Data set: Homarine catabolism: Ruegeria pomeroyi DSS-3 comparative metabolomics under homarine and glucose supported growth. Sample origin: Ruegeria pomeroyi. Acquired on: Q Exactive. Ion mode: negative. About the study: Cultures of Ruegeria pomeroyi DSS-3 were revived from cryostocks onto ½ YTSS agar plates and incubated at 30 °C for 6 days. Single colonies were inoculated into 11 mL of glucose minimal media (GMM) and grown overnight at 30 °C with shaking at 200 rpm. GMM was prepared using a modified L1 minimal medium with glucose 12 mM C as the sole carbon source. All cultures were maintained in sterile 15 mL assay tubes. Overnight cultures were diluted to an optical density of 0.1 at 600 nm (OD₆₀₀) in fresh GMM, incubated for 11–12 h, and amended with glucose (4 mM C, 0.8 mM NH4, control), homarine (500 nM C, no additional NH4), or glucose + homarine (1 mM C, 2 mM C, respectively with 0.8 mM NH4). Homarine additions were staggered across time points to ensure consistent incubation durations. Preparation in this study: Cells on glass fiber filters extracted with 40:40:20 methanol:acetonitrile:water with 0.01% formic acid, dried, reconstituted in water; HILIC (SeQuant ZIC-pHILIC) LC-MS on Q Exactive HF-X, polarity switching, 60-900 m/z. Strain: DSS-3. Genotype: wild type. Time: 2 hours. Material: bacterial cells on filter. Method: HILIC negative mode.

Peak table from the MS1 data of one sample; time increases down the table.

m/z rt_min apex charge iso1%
226.8162 19.58 4.1e4 - -
61.0166 19.59 1.3e5 - -
191.0568 19.59 5.3e4 - -
144.9745 19.59 3.9e4 - -
214.0804 19.61 9.9e4 - -
176.0821 19.61 4.6e4 - -
151.0615 19.61 4.1e4 - -
115.0501 19.61 4.0e4 - -
145.0972 19.62 3.7e4 - -
135.0189 19.66 4.0e4 - -
76.0027 19.69 5.2e4 - -
132.0192 19.69 3.8e4 - -
61.0169 19.77 1.5e5 - -
284.2677 19.79 4.9e4 - -
61.0095 19.80 3.9e4 - -
61.0358 19.83 1.1e5 - -
61.0023 19.83 6.8e4 - -
61.0259 19.85 5.1e4 - -
214.0803 19.87 1.1e5 - -
280.9033 19.87 4.0e4 - -
157.0111 19.88 4.3e4 - -
214.0801 19.90 9.7e4 - -
115.0501 19.90 3.6e4 - -
115.0056 19.92 3.8e4 - -
100.9844 19.95 1.5e5 - -
61.0087 19.95 7.0e4 - -
129.0546 19.96 3.5e4 - -
228.9316 19.98 4.0e4 - -
61.0031 20.01 6.5e4 - -
151.0616 20.03 3.8e4 - -
158.0462 20.06 3.9e4 - -
61.0269 20.08 4.6e4 - -
115.0025 20.08 3.5e4 - -
61.0086 20.09 7.0e4 - -
103.0388 20.09 4.1e4 - -
98.9656 20.09 3.6e4 - -
61.0167 20.12 1.3e5 - -
116.9584 20.12 3.9e4 - -
203.0933 20.12 3.7e4 - -
205.0726 20.16 4.8e4 - -
123.0301 20.16 3.5e4 - -
188.9388 20.19 4.3e4 - -
358.8807 20.19 4.2e4 - -
76.0028 20.20 3.7e4 - -
165.0185 20.22 3.5e4 - -
115.0057 20.24 4.0e4 - -
61.0261 20.25 3.9e4 - -
228.0696 20.25 3.7e4 - -
194.9393 20.27 3.9e4 - -
71.0126 20.27 3.7e4 - -
61.0086 20.30 7.2e4 - -
157.0111 20.30 4.8e4 - -
203.0568 20.30 4.5e4 - -
120.0556 20.32 3.2e5 - -
108.0556 20.32 9.1e4 - -
146.0543 20.32 7.4e4 - -
103.0388 20.33 4.0e4 - -
173.9566 20.35 4.0e4 - -
118.0399 20.36 2.4e5 - -
151.0616 20.36 4.7e4 - -
243.1000 20.36 4.1e4 - -
156.0558 20.36 4.0e4 - -
199.0618 20.36 3.8e4 - -
158.0715 20.36 3.6e4 - -
228.9316 20.41 4.4e4 - -
157.0112 20.41 4.0e4 - -
164.0651 20.41 4.0e4 - -
137.0539 20.41 3.6e4 - -
61.0172 20.44 8.8e4 - -
76.0027 20.46 7.3e4 - -
196.0622 20.46 4.2e4 - -
107.0368 20.46 4.0e4 - -
213.0881 20.46 4.0e4 - -
153.0296 20.46 3.5e4 - -
200.0572 20.49 4.0e4 - -
162.0300 20.49 3.5e4 - -
173.1036 20.51 2.8e5 - -
61.0090 20.51 7.6e4 - -
79.0289 20.52 3.5e4 - -
205.0942 20.54 4.8e4 - -
138.0924 20.55 8.7e4 - -
131.0815 20.62 6.0e4 - -
74.9925 20.65 1.7e5 - -
214.0810 20.65 1.1e5 - -
165.0407 20.65 4.5e4 - -
99.0188 20.66 2.5e5 - -
76.9868 20.66 1.6e5 - -
144.0557 20.66 1.3e5 - -
228.0888 20.66 9.1e4 - -
61.0141 20.66 8.8e4 - -
151.0503 20.66 8.8e4 - -
204.0884 20.66 7.4e4 - -
200.0937 20.66 6.9e4 - -
137.0458 20.66 6.8e4 - -
149.0540 20.66 6.5e4 - -
180.0771 20.66 6.1e4 - -
147.0302 20.66 6.0e4 - -
158.0351 20.66 5.7e4 - -
169.0511 20.66 5.6e4 - -
182.0564 20.66 5.4e4 - -
143.0352 20.66 5.2e4 - -
188.0935 20.66 5.0e4 - -
226.8141 20.66 4.9e4 - -
79.0289 20.66 4.9e4 - -
142.0401 20.66 4.7e4 - -
112.0029 20.66 4.4e4 - -
71.0126 20.66 4.3e4 - -
117.0909 20.66 4.2e4 - -
99.0552 20.66 4.2e4 - -
235.1211 20.68 4.0e4 - -
219.0884 20.69 4.7e4 - -
228.0695 20.69 4.0e4 - -
176.0821 20.69 3.6e4 - -
120.0556 20.71 3.9e5 - -
191.0568 20.71 1.1e5 - -
110.0428 20.71 9.2e4 - -
141.0659 20.71 5.3e4 - -
237.1243 20.71 5.0e4 - -
225.0891 20.71 4.9e4 - -
152.0344 20.71 4.3e4 - -
177.0411 20.71 3.7e4 - -
200.0573 20.71 3.7e4 - -
135.0383 20.71 3.6e4 - -
157.0112 20.73 4.7e4 - -
61.0262 20.73 4.2e4 - -
171.1382 20.74 5.4e4 - -
203.0569 20.74 3.9e4 - -
61.0048 20.74 3.7e4 - -
185.0461 20.76 3.6e4 - -
116.9584 20.77 3.6e4 - -
129.0546 20.80 5.6e4 - -
162.0300 20.80 4.7e4 - -
90.0085 20.82 1.8e5 - -
210.0782 20.82 5.7e4 - -
120.9712 20.82 4.2e4 - -
197.9573 20.82 4.1e4 - -
107.0239 20.84 3.7e5 - -
130.0400 20.84 3.1e5 - -
158.0464 20.84 7.0e4 - -
162.0777 20.84 6.2e4 - -
137.0540 20.84 5.5e4 - -
207.0882 20.84 5.5e4 - -
135.0666 20.84 5.0e4 - -
196.0622 20.84 4.6e4 - -
132.0192 20.84 4.5e4 - -
177.0410 20.84 4.4e4 - -
117.0446 20.84 4.3e4 - -
172.9696 20.84 4.2e4 - -
94.0398 20.84 4.1e4 - -
61.0096 20.84 4.0e4 - -
111.0188 20.85 1.9e5 - -
176.0822 20.85 5.4e4 - -
153.0296 20.85 5.0e4 - -
199.0619 20.85 4.4e4 - -
217.0727 20.85 4.1e4 - -
262.9075 20.85 3.6e4 - -
320.8958 20.88 4.2e4 - -
358.8805 20.88 3.8e4 - -
214.0803 20.90 1.1e5 - -
61.0265 20.90 4.8e4 - -
61.0088 20.96 6.5e4 - -
148.9609 20.96 3.9e4 - -
115.0137 20.98 3.7e4 - -
213.0736 20.99 1.3e5 - -
200.0572 21.01 5.1e4 - -
149.0347 21.01 3.9e4 - -
183.0670 21.03 4.6e4 - -
217.0727 21.04 4.5e4 - -
118.9409 21.04 4.5e4 - -
168.0771 21.04 3.8e4 - -
122.0236 21.04 3.6e4 - -
243.1000 21.04 3.6e4 - -
156.0558 21.06 6.4e4 - -
248.9731 21.06 5.0e4 - -
230.1045 21.06 4.7e4 - -
61.0080 21.07 5.5e4 - -
129.0546 21.07 5.1e4 - -
71.0125 21.09 3.6e4 - -
164.0650 21.09 3.5e4 - -
61.0164 21.12 1.7e5 - -
211.0731 21.12 4.0e4 - -
61.0358 21.14 9.2e4 - -
116.9584 21.14 4.1e4 - -
120.9712 21.14 4.0e4 - -
61.0265 21.15 4.7e4 - -
95.0602 21.17 4.5e4 - -
155.0453 21.17 4.4e4 - -
61.0362 21.20 6.4e4 - -
176.0570 21.23 5.3e4 - -
232.0836 21.23 4.4e4 - -
196.0623 21.23 4.1e4 - -
167.0566 21.23 3.8e4 - -
183.0669 21.27 5.5e4 - -
61.0167 21.28 1.0e5 - -
177.0411 21.28 6.0e4 - -
230.1045 21.28 5.6e4 - -
99.0552 21.28 5.4e4 - -
218.0679 21.28 4.8e4 - -
168.0771 21.28 4.5e4 - -
137.0539 21.28 4.1e4 - -
158.0350 21.30 5.0e4 - -
85.0031 21.30 3.5e4 - -
171.1381 21.31 5.1e4 - -
176.0821 21.33 5.1e4 - -
120.9712 21.33 5.0e4 - -
225.0891 21.33 3.9e4 - -
207.0883 21.33 3.8e4 - -
66.0085 21.35 2.9e5 - -
213.0736 21.35 1.2e5 - -
153.0296 21.35 3.5e4 - -
229.0840 21.36 4.7e4 - -
94.0398 21.36 4.7e4 - -
93.0445 21.39 3.9e4 - -
156.0406 21.41 4.3e4 - -
88.9868 21.41 4.2e4 - -
124.0140 21.41 3.7e4 - -
232.9244 21.43 3.6e4 - -
61.0359 21.44 9.5e4 - -
199.0732 21.44 4.1e4 - -
118.0079 21.44 4.0e4 - -
123.0382 21.44 3.6e4 - -
61.0087 21.46 6.9e4 - -
149.0347 21.47 4.0e4 - -
320.8956 21.47 3.9e4 - -
336.8987 21.47 3.7e4 - -
156.9075 21.49 1.6e5 - -
210.0781 21.49 7.3e4 - -
115.0501 21.49 5.2e4 - -
103.0388 21.49 4.0e4 - -
61.0163 21.51 1.4e5 - -
147.0191 21.51 3.5e4 - -
213.0876 21.54 3.6e4 - -
61.0368 21.55 5.2e4 - -
61.0168 21.57 1.5e5 - -
158.9078 21.57 6.8e4 - -
157.0112 21.59 4.2e4 - -
246.0998 21.59 3.5e4 - -
76.9901 21.63 3.6e4 - -
160.9091 21.65 6.8e4 - -
218.0679 21.65 5.6e4 - -
174.0777 21.65 5.4e4 - -
243.0999 21.65 4.1e4 - -
123.9478 21.65 3.9e4 - -
139.0139 21.65 3.7e4 - -
75.0075 21.67 3.1e5 - -
228.9316 21.67 6.3e4 - -
176.0821 21.67 6.0e4 - -
226.8125 21.67 4.9e4 - -
126.0186 21.67 4.4e4 - -
61.0093 21.67 4.3e4 - -
123.9940 21.67 4.1e4 - -
246.9297 21.67 3.8e4 - -
225.0890 21.68 5.7e4 - -
122.0712 21.71 5.5e4 - -
157.9084 21.71 4.7e4 - -
215.0933 21.71 3.6e4 - -
99.0075 21.73 4.0e4 - -
66.0085 21.75 3.1e5 - -
138.0662 21.75 1.9e5 - -
90.0085 21.75 1.9e5 - -
123.0188 21.75 1.2e5 - -
94.0034 21.75 1.0e5 - -
135.0665 21.75 7.0e4 - -
169.0511 21.75 6.0e4 - -
203.0933 21.75 5.8e4 - -
159.0303 21.75 5.4e4 - -
93.0446 21.75 5.1e4 - -
141.0659 21.75 4.8e4 - -
112.0029 21.75 4.8e4 - -
241.0841 21.75 4.4e4 - -
117.0447 21.75 4.4e4 - -
116.9584 21.75 3.9e4 - -
108.0443 21.75 3.9e4 - -
95.0238 21.76 3.4e5 - -
61.0167 21.76 1.3e5 - -
156.0406 21.76 5.9e4 - -
123.0301 21.78 4.1e4 - -
71.0126 21.79 4.3e4 - -
284.2675 21.79 3.6e4 - -
143.0704 21.79 3.6e4 - -
61.0359 21.81 1.1e5 - -
192.0772 21.81 6.4e4 - -
99.0552 21.81 5.1e4 - -
61.0260 21.81 5.0e4 - -
229.0840 21.81 5.0e4 - -
226.0730 21.81 4.9e4 - -
158.0715 21.81 4.4e4 - -
122.0236 21.81 4.0e4 - -
82.0479 21.81 3.5e4 - -
283.6373 21.83 3.9e4 - -
204.9126 21.83 3.6e4 - -
199.0619 21.84 5.1e4 - -
217.0726 21.84 4.5e4 - -
103.0388 21.84 4.3e4 - -
147.0554 21.84 3.6e4 - -
96.9836 21.86 4.9e4 - -
190.0616 21.87 4.3e4 - -
194.9393 21.89 5.0e4 - -
61.0269 21.90 6.3e4 - -
280.9051 21.90 4.1e4 - -
200.0573 21.92 5.8e4 - -
153.0296 21.92 5.6e4 - -
157.0112 21.92 4.4e4 - -
180.0408 21.92 4.0e4 - -
61.0081 21.94 6.5e4 - -
144.9745 21.94 6.4e4 - -
158.0714 21.94 4.6e4 - -
215.0934 21.94 3.8e4 - -
61.0074 21.95 6.3e4 - -
196.0622 21.95 6.1e4 - -
115.0290 21.95 4.6e4 - -
188.0935 21.95 3.7e4 - -
118.0079 21.97 4.5e4 - -
238.8883 21.97 4.0e4 - -
151.0696 21.97 3.5e4 - -
112.0504 21.98 5.4e4 - -
164.0651 21.98 4.8e4 - -
97.0031 21.98 4.7e4 - -
157.9084 21.98 3.7e4 - -
123.9941 21.98 3.7e4 - -
125.0710 21.98 3.6e4 - -
137.0710 21.98 3.5e4 - -
89.0133 22.00 1.0e5 - -
61.0033 22.00 9.9e4 - -
158.0464 22.00 8.6e4 - -
188.0571 22.00 7.8e4 - -
176.0570 22.00 5.7e4 - -
248.9731 22.00 4.7e4 - -
246.0998 22.00 4.5e4 - -
250.9476 22.00 4.4e4 - -
241.0842 22.00 4.2e4 - -
143.0352 22.00 4.0e4 - -
228.0697 22.00 3.8e4 - -
168.0769 22.00 3.6e4 - -
102.0185 22.00 3.5e4 - -
232.9243 22.02 4.7e4 - -
137.0539 22.03 5.6e4 - -
93.0446 22.05 4.5e4 - -
76.9901 22.05 3.7e4 - -
237.1243 22.08 6.0e4 - -
284.2677 22.08 3.9e4 - -
61.0074 22.10 4.9e4 - -
84.0442 22.10 3.9e4 - -
194.9052 22.10 3.6e4 - -
214.0806 22.14 9.7e4 - -
220.9358 22.16 3.7e4 - -
61.0167 22.18 9.8e4 - -
61.0165 22.18 7.0e4 - -
280.9046 22.18 4.3e4 - -
199.0732 22.19 3.6e4 - -
226.8143 22.21 5.4e4 - -
157.0112 22.21 5.4e4 - -
172.0507 22.21 4.2e4 - -
147.0190 22.21 4.1e4 - -
126.0186 22.21 3.8e4 - -
95.0238 22.22 3.3e5 - -
90.0085 22.22 1.8e5 - -
158.0351 22.22 7.5e4 - -
230.1044 22.22 6.9e4 - -
143.0353 22.22 6.1e4 - -
217.0727 22.22 5.6e4 - -
255.0998 22.22 5.1e4 - -
152.0344 22.22 5.0e4 - -
219.0883 22.22 4.7e4 - -
220.0837 22.22 4.4e4 - -
123.0382 22.22 4.4e4 - -
143.0704 22.22 4.3e4 - -
125.0709 22.22 4.3e4 - -
284.2677 22.22 3.8e4 - -
143.0816 22.22 3.5e4 - -
164.0650 22.24 4.0e4 - -
246.9297 22.25 4.7e4 - -
109.0031 22.25 4.1e4 - -
124.0505 22.27 3.1e5 - -
194.9392 22.27 4.4e4 - -
85.0031 22.29 5.7e4 - -
232.9242 22.29 4.7e4 - -
107.0368 22.30 4.0e4 - -
116.9584 22.32 4.1e4 - -
173.9566 22.33 5.2e4 - -
61.0267 22.33 4.4e4 - -
181.0723 22.33 3.6e4 - -
172.9571 22.35 4.0e5 - -
162.9592 22.35 1.1e5 - -
158.9078 22.35 4.4e4 - -
256.8902 22.35 3.7e4 - -
214.0809 22.37 9.6e4 - -
328.8788 22.37 4.5e4 - -
192.0772 22.37 4.2e4 - -
132.0291 22.37 3.7e4 - -
61.0169 22.38 1.4e5 - -
61.0359 22.38 1.3e5 - -
61.0087 22.38 4.9e4 - -
406.9022 22.38 4.1e4 - -
167.0454 22.40 4.5e4 - -
71.0126 22.40 3.8e4 - -
188.9387 22.45 6.0e4 - -
129.0546 22.45 5.1e4 - -
80.0106 22.45 5.0e4 - -
160.9092 22.45 3.8e4 - -
